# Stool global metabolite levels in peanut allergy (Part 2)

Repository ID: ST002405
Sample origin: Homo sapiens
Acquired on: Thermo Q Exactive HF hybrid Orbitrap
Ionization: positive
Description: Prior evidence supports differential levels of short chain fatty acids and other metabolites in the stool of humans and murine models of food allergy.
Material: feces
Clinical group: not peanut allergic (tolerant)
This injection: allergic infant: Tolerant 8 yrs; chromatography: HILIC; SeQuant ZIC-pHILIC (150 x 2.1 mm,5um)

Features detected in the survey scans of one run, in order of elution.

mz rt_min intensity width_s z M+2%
273.1247 4.33 2.3e5 8 - -
255.1330 4.33 2.0e5 24 - -
327.1563 4.33 1.9e5 19 - -
116.0534 4.33 1.9e5 26 - -
277.1192 4.33 1.3e5 112 - -
104.0534 4.35 1.8e5 25 - -
225.0870 4.35 1.7e5 28 - -
248.1139 4.39 8.2e5 13 - -
299.1594 4.39 2.6e5 109 - -
247.1093 4.39 2.2e5 16 - -
241.1175 4.39 2.2e5 25 - -
130.0869 4.39 2.0e5 26 - -
245.1489 4.39 2.0e5 57 - -
244.0979 4.39 1.9e5 10 - -
318.2038 4.39 1.6e5 42 - -
237.0862 4.39 1.4e5 11 - -
334.1750 4.39 1.3e5 91 - -
150.0587 4.41 4.6e5 48 - -
196.0607 4.41 1.8e5 25 - -
211.1333 4.41 1.3e5 55 - -
135.1018 4.44 2.1e5 16 - -
239.0755 4.44 1.4e5 30 - -
234.1237 4.44 1.3e5 15 - -
240.1347 4.46 3.9e5 43 - -
244.0968 4.46 2.0e5 21 1 -
170.0815 4.48 8.2e5 20 - -
213.1236 4.48 5.6e5 76 - -
221.0924 4.48 5.1e5 44 - -
169.0975 4.48 4.5e5 84 - -
237.1239 4.48 4.3e5 46 - -
159.1133 4.48 3.0e5 21 - -
216.1232 4.48 2.1e5 25 - -
231.1710 4.48 1.8e5 9 - -
145.0976 4.48 1.3e5 24 - -
325.1767 4.50 7.0e5 16 - -
88.0763 4.50 3.8e5 16 - -
140.0347 4.50 2.6e5 28 - -
266.1510 4.50 1.7e5 33 - -
196.0612 4.50 1.4e5 6 - -
193.0725 4.52 8.9e5 42 - -
247.1075 4.52 2.6e5 25 - -
266.1496 4.52 2.2e5 53 - -
191.0536 4.54 2.2e5 34 - -
244.0968 4.54 2.0e5 14 1 -
128.0710 4.54 1.9e5 23 - -
318.2011 4.54 1.7e5 15 - -
224.0919 4.54 1.6e5 17 - -
134.0817 4.54 1.5e5 7 - -
239.1392 4.56 2.8e5 14 - -
234.1238 4.56 1.5e5 20 - -
261.1223 4.56 1.4e5 44 - -
237.1230 4.58 4.3e5 35 - -
244.1184 4.58 2.5e5 37 - -
227.1394 4.58 2.3e5 48 - -
140.0710 4.58 1.9e5 37 - -
269.1737 4.58 1.7e5 34 - -
325.1408 4.58 1.3e5 66 - -
214.1076 4.60 8.0e5 51 - -
252.1235 4.60 3.5e5 27 - -
323.1587 4.60 2.8e5 67 - -
243.0975 4.60 2.3e5 31 - -
228.1236 4.60 2.1e5 20 - -
245.1498 4.60 1.9e5 113 - -
146.0639 4.60 1.6e5 46 - -
239.1175 4.60 1.4e5 22 - -
236.1033 4.62 5.6e5 21 - -
235.1188 4.62 2.6e5 12 - -
159.0768 4.62 1.9e5 14 - -
310.1746 4.62 1.4e5 96 - -
292.1287 4.62 1.4e5 46 - -
194.0651 4.64 4.6e5 47 - -
201.1236 4.64 4.0e5 71 - -
238.1073 4.64 3.4e5 44 - -
250.1195 4.64 3.2e5 30 - -
204.0693 4.64 3.2e5 27 - -
243.1344 4.64 3.1e5 27 - -
98.0607 4.64 3.0e5 17 - -
243.0985 4.64 2.8e5 22 - -
254.1490 4.64 2.6e5 19 - -
90.0556 4.64 2.5e5 23 - -
334.1662 4.64 2.4e5 50 1 -
196.1083 4.64 2.4e5 33 - -
210.1240 4.64 1.4e5 30 - -
239.1187 4.64 1.3e5 17 - -
146.9807 4.66 7.3e5 11 - -
191.0456 4.66 2.0e5 37 - -
204.1423 4.66 1.6e5 14 - -
226.1263 4.66 1.4e5 24 - -
210.1128 4.68 8.5e5 66 - -
334.1631 4.68 2.5e5 59 - -
232.1184 4.68 1.7e5 29 - -
234.1243 4.70 1.9e5 26 - -
229.1187 4.70 1.3e5 44 - -
254.1498 4.75 4.2e5 39 - -
248.1149 4.75 4.1e5 6 - -
231.1346 4.75 3.4e5 43 - -
235.1196 4.75 3.3e5 13 - -
267.1330 4.75 3.1e5 47 - -
247.1083 4.75 3.0e5 25 - -
253.1174 4.75 2.6e5 20 - -
123.0558 4.75 2.6e5 13 - -
283.1665 4.75 1.4e5 71 - -
236.1034 4.77 6.7e5 12 - -
240.1346 4.77 4.6e5 15 - -
241.1182 4.77 2.8e5 37 - -
123.0556 4.77 2.7e5 17 - -
257.1122 4.77 2.6e5 15 - -
251.1381 4.77 2.4e5 26 - -
296.1616 4.77 2.1e5 13 - -
245.1505 4.77 2.0e5 16 - -
327.1565 4.77 2.0e5 28 - -
193.0976 4.77 1.9e5 47 - -
256.1299 4.77 1.8e5 60 - -
310.1461 4.77 1.4e5 37 - -
212.1026 4.77 1.3e5 35 - -
270.1158 4.77 1.3e5 40 - -
213.1486 4.79 1.7e5 29 - -
240.0877 4.79 1.4e5 15 - -
128.1074 4.81 2.6e5 45 - -
350.2453 4.81 1.7e5 44 - -
310.1486 4.81 1.5e5 64 - -
238.1444 4.81 1.4e5 13 - -
120.0659 4.83 3.7e5 17 - -
97.0403 4.83 3.6e5 15 - -
223.1078 4.83 3.2e5 37 - -
235.1193 4.83 3.0e5 11 - -
287.2328 4.83 3.0e5 25 - -
168.1234 4.83 2.1e5 26 - -
288.1929 4.83 2.1e5 65 - -
200.0557 4.83 1.9e5 24 - -
248.1849 4.83 1.5e5 25 - -
350.1715 4.83 1.4e5 37 - -
262.1195 4.83 1.4e5 32 - -
155.0949 4.83 1.3e5 26 - -
195.1131 4.85 6.0e5 31 - -
157.0976 4.85 4.5e5 43 - -
237.1233 4.85 3.8e5 22 1 -
262.1084 4.85 3.7e5 24 - -
283.1299 4.85 3.1e5 60 - -
252.1352 4.85 2.4e5 40 - -
227.1394 4.85 2.1e5 30 - -
264.1342 4.85 2.0e5 29 - -
189.0761 4.85 1.8e5 43 - -
295.1301 4.85 1.5e5 165 - -
132.1023 4.85 1.5e5 10 - -
308.1590 4.85 1.3e5 69 - -
310.1766 4.85 1.3e5 16 - -
319.1297 4.88 8.9e5 24 1 -
254.1028 4.88 4.7e5 42 - -
243.1342 4.88 3.8e5 16 - -
267.1344 4.88 3.6e5 60 - -
95.0611 4.88 3.1e5 20 - -
151.0969 4.88 2.9e5 22 - -
262.1064 4.88 2.8e5 28 - -
225.0874 4.88 2.8e5 31 - -
236.1845 4.88 2.6e5 121 - -
288.1904 4.88 2.6e5 55 - -
239.1390 4.88 2.4e5 15 - -
235.1075 4.88 2.3e5 52 - -
248.1020 4.88 2.1e5 15 - -
226.1271 4.88 1.9e5 26 - -
319.1278 4.90 8.3e5 23 1 -
232.1547 4.90 6.1e5 59 1 -
240.1346 4.90 3.3e5 12 - -
238.1081 4.90 3.0e5 13 - -
269.1749 4.90 2.6e5 59 - -
323.1612 4.90 2.3e5 20 - -
224.0918 4.90 2.3e5 34 - -
190.0866 4.90 1.9e5 36 - -
313.1883 4.90 1.8e5 43 - -
258.1451 4.92 6.5e5 13 - -
224.1285 4.92 4.8e5 47 - -
257.1131 4.92 3.5e5 50 - -
257.1487 4.92 2.9e5 22 - -
171.0768 4.92 2.7e5 22 - -
236.0955 4.92 2.7e5 21 - -
296.1590 4.92 2.0e5 46 - -
141.0550 4.92 1.8e5 63 - -
256.1281 4.92 1.7e5 50 - -
302.1484 4.92 1.6e5 41 - -
472.2791 4.92 1.3e5 28 - -
230.1579 4.95 1.6e5 37 - -
209.0924 4.95 1.6e5 29 - -
222.1164 4.95 1.5e5 20 - -
110.0605 4.95 1.3e5 42 - -
607.3168 4.95 1.3e5 19 1 -
161.0924 4.97 4.1e5 24 - -
402.1951 4.97 3.4e5 29 - -
254.1508 4.97 3.1e5 22 - -
213.1489 4.97 1.8e5 31 - -
407.1503 4.97 1.4e5 19 - -
272.1127 4.97 1.4e5 42 - -
254.1016 4.99 4.0e5 31 - -
162.1128 4.99 3.6e5 25 - -
402.1992 4.99 3.0e5 35 - -
302.1508 4.99 1.7e5 56 - -
211.0716 4.99 1.5e5 36 - -
258.1449 5.01 8.1e5 14 - -
202.1077 5.01 5.4e5 62 - -
218.0927 5.01 3.4e5 26 - -
